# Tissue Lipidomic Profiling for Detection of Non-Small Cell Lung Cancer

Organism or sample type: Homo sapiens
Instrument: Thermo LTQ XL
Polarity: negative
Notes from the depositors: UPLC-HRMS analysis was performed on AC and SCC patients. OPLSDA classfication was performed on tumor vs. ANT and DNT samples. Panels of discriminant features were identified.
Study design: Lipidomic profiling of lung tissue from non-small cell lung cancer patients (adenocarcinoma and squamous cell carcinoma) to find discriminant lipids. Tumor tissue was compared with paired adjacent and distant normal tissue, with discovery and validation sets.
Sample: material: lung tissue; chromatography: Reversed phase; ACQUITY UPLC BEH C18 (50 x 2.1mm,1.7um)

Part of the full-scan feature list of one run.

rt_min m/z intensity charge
4.17 785.4936 9.6e4 -
4.17 191.1064 7.5e4 -
4.17 949.5069 4.6e4 -
4.17 157.0855 4.1e4 -
4.17 916.5304 3.7e4 -
4.17 127.0385 3.6e4 -
4.17 106.0394 3.2e4 -
4.17 215.9927 3.2e4 -
4.17 424.3297 3.0e4 -
4.19 557.4564 2.6e5 -
4.19 761.5442 2.1e5 1
4.19 758.5044 2.1e5 -
4.19 734.4735 1.6e5 1
4.19 1137.6890 1.1e5 1
4.19 766.5336 8.7e4 -
4.21 666.4495 1.2e5 1
4.21 802.5228 5.5e4 1
4.21 794.5512 4.2e4 -
4.21 178.0245 2.8e4 -
4.23 717.4702 3.6e5 -
4.23 782.5331 1.1e5 1
4.23 784.5473 9.2e4 1
4.23 174.8596 4.7e4 -
4.23 955.4922 4.3e4 -
4.23 808.5484 3.4e4 -
4.23 325.2166 3.4e4 -
4.23 648.9128 3.2e4 -
4.23 111.0071 3.0e4 -
4.23 321.2193 2.8e4 -
4.23 473.2812 2.8e4 -
4.25 133.9980 5.5e5 -
4.25 564.4023 1.3e5 1
4.25 887.5038 1.2e5 1
4.25 369.3365 1.2e5 1
4.25 1170.7178 4.4e4 -
4.25 147.0185 3.6e4 -
4.25 748.5033 3.4e4 -
4.25 230.0307 3.4e4 -
4.25 163.0386 3.4e4 -
4.25 136.0501 3.0e4 -
4.25 154.0608 2.9e4 -
4.25 285.2064 2.9e4 -
4.25 866.9441 2.9e4 -
4.25 204.8808 2.8e4 -
4.27 819.4361 6.0e4 -
4.27 927.5342 3.9e4 -
4.27 228.0632 2.9e4 -
4.27 167.0700 2.9e4 -
4.27 468.1350 2.9e4 -
4.29 892.5312 6.8e4 -
4.29 209.0092 4.6e4 -
4.29 120.0187 3.6e4 -
4.29 172.0503 2.8e4 -
4.31 898.5589 4.4e5 1
4.31 780.4811 2.4e5 1
4.31 177.0040 6.4e4 -
4.31 728.8927 6.3e4 2
4.31 163.9068 4.2e4 -
4.31 732.5180 3.0e4 -
4.33 807.4984 6.9e4 -
4.33 953.2119 6.2e4 -
4.33 181.0504 4.8e4 -
4.33 112.0024 4.0e4 -
4.33 149.9817 3.7e4 -
4.35 757.5011 4.2e5 -
4.35 718.4735 1.5e5 -
4.35 444.3599 1.1e5 -
4.35 759.5072 5.1e4 -
4.35 873.5510 4.0e4 -
4.35 140.0238 4.0e4 -
4.35 724.9091 3.4e4 -
4.35 893.5324 2.9e4 -
4.37 526.4462 4.7e5 1
4.37 760.4888 3.5e5 1
4.37 810.5285 1.4e5 1
4.37 660.5146 1.3e5 -
4.37 543.4365 9.9e4 -
4.37 127.0748 3.7e4 -
4.37 118.9909 3.7e4 -
4.37 810.5634 3.4e4 -
4.37 219.0146 3.1e4 -
4.39 594.4338 2.4e5 1
4.39 781.5695 1.9e5 1
4.39 765.5264 1.2e5 -
4.39 516.4173 9.4e4 -
4.39 714.5073 7.1e4 1
4.39 784.5190 5.8e4 -
4.39 155.0699 4.0e4 -
4.39 1146.0493 3.9e4 -
4.39 127.9973 3.4e4 -
4.39 221.0302 3.3e4 -
4.41 787.5153 3.0e5 1
4.41 158.0808 9.0e4 -
4.41 709.5048 8.8e4 1
4.41 1066.6550 4.9e4 -
4.41 694.4734 4.6e4 -
4.41 215.1277 4.3e4 -
4.41 154.0131 3.7e4 -
4.41 109.9979 2.8e4 -
4.43 659.5104 3.0e5 -
4.43 169.0856 8.6e4 -
4.43 790.5336 8.3e4 -
4.43 229.0244 5.7e4 -
4.43 179.8846 2.8e4 -
4.44 808.5191 8.2e4 -
4.44 133.0391 4.6e4 -
4.44 684.4600 4.4e4 -
4.44 863.5030 4.3e4 -
4.44 600.4988 4.2e4 -
4.44 699.4775 4.0e4 -
4.44 223.1329 3.2e4 -
4.47 1167.6986 2.7e5 1
4.47 878.5831 1.7e5 1
4.47 693.4702 8.0e4 -
4.47 1058.1632 7.5e4 2
4.47 901.5424 6.1e4 -
4.47 171.0186 5.3e4 -
4.47 790.4857 4.8e4 -
4.47 165.0181 3.6e4 -
4.47 183.0654 3.1e4 -
4.48 620.4497 3.5e5 1
4.48 789.5274 1.6e5 -
4.48 779.5544 4.9e4 -
4.48 731.5325 4.2e4 -
4.48 171.0298 3.6e4 -
4.48 283.1908 3.3e4 -
4.50 132.8663 3.0e5 -
4.50 542.4333 1.7e5 -
4.50 569.4526 1.3e5 -
4.50 1071.1729 1.3e5 2
4.50 754.5017 9.6e4 -
4.50 740.5218 8.8e4 -
4.50 735.5212 6.9e4 1
4.50 863.1978 4.0e4 -
4.50 136.0500 3.7e4 -
4.50 199.1318 3.5e4 -
4.50 311.2222 3.3e4 -
4.50 145.0140 3.2e4 -
4.52 685.5262 2.9e5 1
4.52 813.5364 1.9e5 1
4.52 786.5291 1.3e5 -
4.52 842.5546 8.5e4 -
4.52 789.5748 8.4e4 -
4.52 664.4916 6.0e4 -
4.52 101.0227 4.8e4 -
4.52 864.1996 4.8e4 -
4.52 198.8806 4.0e4 -
4.52 179.0700 3.8e4 -
4.52 125.8983 3.3e4 -
4.52 204.9991 3.1e4 -
4.52 231.0149 2.6e4 -
4.54 801.5375 1.3e5 -
4.54 149.0454 5.7e4 -
4.54 816.5379 5.2e4 -
4.54 186.3766 4.1e4 -
4.54 846.5826 3.8e4 -
4.54 140.0338 3.1e4 -
4.54 177.0291 2.9e4 -
4.56 736.4913 4.4e5 1
4.56 121.0027 3.9e5 -
4.56 135.0297 2.5e5 -
4.56 810.5042 2.1e5 1
4.56 915.5977 1.6e5 1
4.56 807.5189 1.3e5 -
4.56 783.5162 1.1e5 -
4.56 705.4696 6.0e4 -
4.56 877.5694 5.5e4 -
4.56 297.2428 5.2e4 -
4.56 832.5470 5.2e4 -
4.56 752.5221 4.7e4 -
4.56 170.0094 4.7e4 -
4.56 506.3346 4.3e4 -
4.56 813.4902 4.2e4 -
4.56 151.0247 4.2e4 -
4.56 117.0541 3.8e4 -
4.56 139.0384 3.7e4 -
4.56 166.0141 3.5e4 -
4.58 638.4755 3.7e5 1
4.58 904.5994 1.4e5 1
4.58 961.6039 8.4e4 -
4.58 1191.7703 7.6e4 1
4.58 154.9971 2.7e4 -
4.60 134.0344 5.3e4 -
4.60 169.9982 4.6e4 -
4.60 458.4206 4.4e4 -
4.60 560.4749 4.0e4 -
4.60 150.9900 3.7e4 -
4.62 756.4807 1.9e5 1
4.62 969.6093 8.7e4 -
4.62 792.5399 6.4e4 -
4.62 338.1967 5.5e4 -
4.62 194.0095 4.6e4 -
4.62 600.4984 4.4e4 -
4.62 180.0065 3.8e4 -
4.64 900.5739 1.9e5 1
4.64 190.0134 1.2e5 -
4.64 171.1012 7.3e4 -
4.64 279.2320 5.1e4 -
4.64 854.5893 4.1e4 -
4.64 159.1013 3.9e4 -
4.66 839.5040 2.2e5 1
4.66 559.4722 9.9e4 -
4.66 235.9249 7.2e4 -
4.66 812.5431 6.3e4 -
4.66 164.0339 4.5e4 -
4.66 137.0341 4.4e4 -
4.66 934.5523 4.3e4 -
4.66 169.0497 3.9e4 -
4.66 283.2634 3.8e4 -
4.68 827.5537 9.8e4 -
4.68 123.0071 7.4e4 -
4.68 782.5720 5.0e4 -
4.68 218.0097 3.5e4 -
4.68 314.0784 3.3e4 -
4.70 834.5640 1.3e5 1
4.70 231.9990 5.5e4 -
4.70 103.0384 4.5e4 -
4.70 715.5108 3.9e4 -
4.70 841.4801 3.3e4 -
4.70 117.0540 3.1e4 -
4.72 165.0393 1.8e5 -
4.72 818.5530 1.7e5 1
4.72 127.9697 8.8e4 -
4.72 127.9666 8.6e4 -
4.72 128.0810 6.6e4 -
4.72 290.0875 5.9e4 -
4.72 778.5555 5.0e4 -
4.72 902.5811 4.1e4 -
4.72 171.0297 3.6e4 -
4.74 877.2141 5.6e5 1
4.74 716.5296 8.1e4 -
4.74 240.0582 7.8e4 -
4.74 578.4779 7.3e4 -
4.74 783.5023 6.7e4 -
4.74 142.0494 5.9e4 -
4.74 128.0783 5.7e4 -
4.74 241.0557 5.7e4 -
4.74 179.0448 4.5e4 -
4.74 230.0311 3.2e4 -
4.76 239.0587 4.1e5 -
4.76 223.0273 3.3e5 -
4.76 313.0779 2.4e5 -
4.76 777.5369 1.5e5 -
4.76 149.0080 9.5e4 -
4.76 714.5082 7.8e4 -
4.76 548.4068 7.0e4 -
4.76 297.0464 5.0e4 -
4.76 201.1120 3.8e4 -
4.76 166.0391 3.3e4 -
4.78 136.9976 1.9e5 -
4.78 836.5429 7.8e4 -
4.78 303.2321 5.6e4 -
4.78 154.0130 4.3e4 -
4.80 225.0241 4.7e4 -
4.80 151.0386 3.7e4 -
4.84 136.9978 4.7e5 -
4.84 132.8663 4.0e5 -
4.84 871.4432 3.1e5 -
4.84 152.9927 3.0e5 -
4.84 946.3968 2.6e5 1
4.84 188.0089 2.0e5 -
4.85 126.9033 5.2e5 -
4.85 150.9964 2.3e5 -
4.87 134.8639 2.3e5 -
4.91 705.4708 4.0e5 -
4.95 789.4700 5.6e5 -
4.97 875.5273 5.5e5 -
4.97 185.9932 4.0e5 -
4.97 185.0092 4.0e5 -
5.03 895.5352 5.4e5 -
5.03 128.9659 3.6e5 -
5.06 152.9926 4.3e5 -
5.06 736.5159 4.0e5 -
5.06 111.0183 2.1e5 -
5.08 716.5227 3.8e5 -
5.08 762.5299 3.2e5 -
5.08 586.3293 2.2e5 -
5.10 810.5181 3.3e5 -
5.10 203.0199 2.6e5 -
5.12 136.0137 3.3e5 -
5.12 160.9978 2.8e5 -
5.12 116.9269 1.9e5 -
5.12 152.0086 1.5e5 -
5.16 164.0087 2.2e5 -
5.16 135.9694 1.6e5 -
5.16 201.0042 1.5e5 -
5.18 893.5530 1.9e5 1
5.18 869.4266 1.7e5 -
5.18 222.0147 1.3e5 -
5.18 176.9928 1.2e5 -
5.18 204.9991 1.1e5 -
5.18 106.0030 1.0e5 -
5.20 812.5439 4.9e5 1
5.20 686.4744 1.8e5 -
5.20 863.5460 1.6e5 -
5.20 207.9989 1.5e5 -
5.20 111.0071 1.4e5 -
5.20 790.4737 8.2e4 -
5.20 168.0037 5.8e4 -
5.22 1153.7166 1.4e5 -
5.22 161.0441 1.2e5 -
5.24 895.4427 9.1e4 -
5.24 949.3933 8.3e4 -
5.24 248.9726 7.0e4 -
5.24 238.8908 6.9e4 -
5.24 125.0227 6.6e4 -
5.24 146.0443 4.4e4 -
5.26 151.9974 1.2e5 -
5.26 138.0181 8.6e4 -
5.26 228.0152 7.8e4 -
5.26 973.3996 7.2e4 -
5.26 167.0085 4.2e4 -
5.28 807.4790 4.0e5 -
5.28 745.5523 1.1e5 -
5.28 666.0580 1.1e5 -
5.28 188.9406 8.5e4 -
5.28 129.0541 8.2e4 -
5.28 146.0232 7.7e4 -
5.28 806.5328 7.3e4 -
5.28 559.4722 6.3e4 -
5.28 149.0229 5.3e4 -
5.28 687.4786 4.1e4 -
5.30 838.5603 1.8e5 -
5.30 859.4462 9.2e4 -
5.30 225.0606 7.5e4 -
5.30 138.9691 6.7e4 -
5.30 458.4206 6.2e4 -
5.30 180.0036 5.5e4 -
5.30 145.0855 4.9e4 -
5.30 221.0238 4.3e4 -
5.30 101.0227 4.1e4 -
5.32 148.0138 9.4e4 -
5.32 142.0494 5.5e4 -
5.32 927.5178 5.4e4 -
5.32 201.1121 4.4e4 -
5.32 157.0855 3.9e4 -
5.32 214.8849 3.7e4 -
5.33 763.5602 4.9e5 1
5.33 803.5525 1.7e5 -
5.33 733.4826 7.7e4 -
5.33 271.2273 6.2e4 -
5.33 184.0252 5.1e4 -
5.33 219.0146 4.8e4 -
5.33 240.0154 4.6e4 -
5.33 154.9641 4.5e4 -
5.33 240.9995 2.9e4 -
5.35 845.4271 1.4e5 -
5.35 123.9005 8.1e4 -
5.35 759.5652 6.6e4 -
5.35 223.0098 6.4e4 -
5.35 207.0498 5.1e4 -
5.35 169.9982 4.9e4 -
5.35 596.4880 4.3e4 -
5.35 112.0024 4.1e4 -
5.35 951.5196 3.8e4 -
5.37 173.9932 7.1e4 -
5.37 236.1045 6.0e4 -
5.37 131.0334 5.9e4 -
5.37 207.0142 5.5e4 -
5.37 137.0340 4.6e4 -
5.37 126.0180 4.1e4 -
5.37 191.1064 3.8e4 -
5.37 172.0252 2.9e4 -
5.39 196.9831 8.9e4 -
5.39 921.3825 7.3e4 1
5.39 791.5507 5.5e4 -
5.39 303.2323 5.4e4 -
5.39 115.0385 4.8e4 -
5.39 886.4286 4.6e4 -
5.39 811.5234 4.6e4 -
5.39 159.1013 3.8e4 -
5.39 127.0133 3.8e4 -
5.39 185.1171 2.9e4 -
5.41 293.1752 2.9e5 -
5.41 139.0134 5.8e4 -
5.41 149.0454 4.9e4 -
5.41 186.3767 3.9e4 -
5.41 258.0262 3.5e4 -
5.43 121.0279 3.2e5 -
5.43 918.5468 7.4e4 -
5.43 745.4321 7.1e4 -
5.43 116.0337 6.4e4 -
5.43 767.5413 5.6e4 -
5.43 855.5865 4.8e4 -
5.43 131.0698 4.2e4 -
5.43 117.0178 4.0e4 -
5.43 125.8985 3.7e4 -
5.43 195.0496 3.2e4 -
5.43 249.1489 3.1e4 -
5.43 140.0239 2.9e4 -
5.43 187.1324 2.6e4 -
5.45 213.0041 1.2e5 -
5.45 173.0806 1.0e5 -
5.45 159.0648 9.1e4 -
5.45 136.8615 9.0e4 -
5.45 226.8002 5.9e4 -
5.45 130.0494 5.1e4 -
5.45 135.0014 5.0e4 -
5.45 230.0309 4.8e4 -
5.45 146.9371 4.6e4 -
